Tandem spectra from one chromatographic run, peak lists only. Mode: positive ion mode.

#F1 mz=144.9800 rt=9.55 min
62.9293 21
103.9554 13
121.9660 100
144.9822 4

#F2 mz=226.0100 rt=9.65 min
55.0549 72
69.0520 66
91.0543 100
205.0029 84

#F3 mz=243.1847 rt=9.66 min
56.0052 5
63.9487 5
79.0950 6
93.1130 5
105.8818 5
138.0661 7
243.1851 100

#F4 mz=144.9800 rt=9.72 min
62.9294 19
103.9554 15
121.9659 100

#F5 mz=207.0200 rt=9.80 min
115.9639 100
116.9717 6
133.9745 22
165.9909 6
184.0012 10

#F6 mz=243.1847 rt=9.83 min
55.9126 5
57.9971 5
118.9915 7
147.1272 6
243.1850 100

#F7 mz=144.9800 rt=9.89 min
62.9294 20
103.9554 12
121.9660 100

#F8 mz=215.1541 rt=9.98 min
151.9410 6
215.1537 100

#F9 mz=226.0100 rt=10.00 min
79.8909 24
161.9697 100

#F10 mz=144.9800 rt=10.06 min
62.9294 18
103.9553 16
121.9660 100

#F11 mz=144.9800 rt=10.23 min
62.9294 20
103.9555 11
121.9660 100
144.9824 5

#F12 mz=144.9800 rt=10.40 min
62.9294 19
103.9555 12
121.9660 100

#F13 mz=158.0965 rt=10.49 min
56.9959 3
63.9378 2
75.9491 4
87.0966 3
102.0913 12
117.9595 5
158.0963 100

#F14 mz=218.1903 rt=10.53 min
55.9312 5
85.1113 5
91.0094 5
91.1031 5
95.0992 5
218.1902 100

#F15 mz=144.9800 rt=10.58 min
62.9294 23
103.9553 14
121.9660 100
144.9820 5

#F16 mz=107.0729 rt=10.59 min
56.0655 5
56.7616 7
66.4050 6
88.8205 7
107.0729 100

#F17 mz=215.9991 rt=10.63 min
68.9634 39
75.0286 45
87.9770 100

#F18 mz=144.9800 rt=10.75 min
62.9294 19
103.9555 13
121.9660 100
144.9818 5

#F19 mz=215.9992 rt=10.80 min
53.0724 12
87.9770 100
88.1193 14
173.9884 27

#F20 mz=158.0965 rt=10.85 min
90.9766 22
102.0913 6
117.9589 5
145.0388 3
158.0963 100

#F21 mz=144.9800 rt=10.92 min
62.9294 22
103.9555 12
121.9660 100
144.9822 5

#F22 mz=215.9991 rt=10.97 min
87.9771 100
173.9884 36

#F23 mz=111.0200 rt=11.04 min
62.9050 48
63.0281 50
69.0450 66
70.0654 100
83.0606 68
88.0044 70
97.0092 58

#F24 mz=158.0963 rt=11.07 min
88.8634 3
90.9766 31
102.0913 3
158.0964 100

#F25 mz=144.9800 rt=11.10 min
62.9294 20
103.9555 14
121.9660 100

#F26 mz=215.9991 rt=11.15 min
87.9770 100
173.9885 58

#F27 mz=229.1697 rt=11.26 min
110.9343 4
158.0400 3
200.8083 3
229.1694 100

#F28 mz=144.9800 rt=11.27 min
62.9293 20
103.9554 16
121.9660 100

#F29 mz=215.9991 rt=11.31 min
53.0673 8
87.9770 100
173.9898 15
189.0783 12

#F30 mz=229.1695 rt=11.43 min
106.0066 3
146.9136 4
175.9114 4
229.1695 100

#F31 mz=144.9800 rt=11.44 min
62.9294 18
103.9556 14
121.9660 100
144.9820 6

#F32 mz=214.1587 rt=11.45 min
67.9570 12
87.9770 100
94.8730 13
173.9885 48
199.0774 13
200.8899 15
214.1592 77

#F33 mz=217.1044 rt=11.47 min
52.9067 5
87.9770 10
217.1045 100

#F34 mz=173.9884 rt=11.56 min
68.9548 39
74.0679 39
132.0805 100

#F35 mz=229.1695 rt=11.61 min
78.0230 3
229.1693 100

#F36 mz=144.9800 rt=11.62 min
62.9294 16
103.9554 12
121.9660 100

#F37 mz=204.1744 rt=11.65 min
162.1283 4
204.1743 100

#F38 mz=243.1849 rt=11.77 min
107.9433 4
128.8309 4
179.8788 4
184.8889 23
187.0642 5
243.1855 100

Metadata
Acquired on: Q Exactive
Study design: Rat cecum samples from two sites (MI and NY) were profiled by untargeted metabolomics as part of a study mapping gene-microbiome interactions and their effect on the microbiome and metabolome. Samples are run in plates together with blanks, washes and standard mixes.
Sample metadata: method: C18 reverse phase, positive mode, Q Exactive; run type: blank
Project: CMI - SEED - Cecum Metabolomics
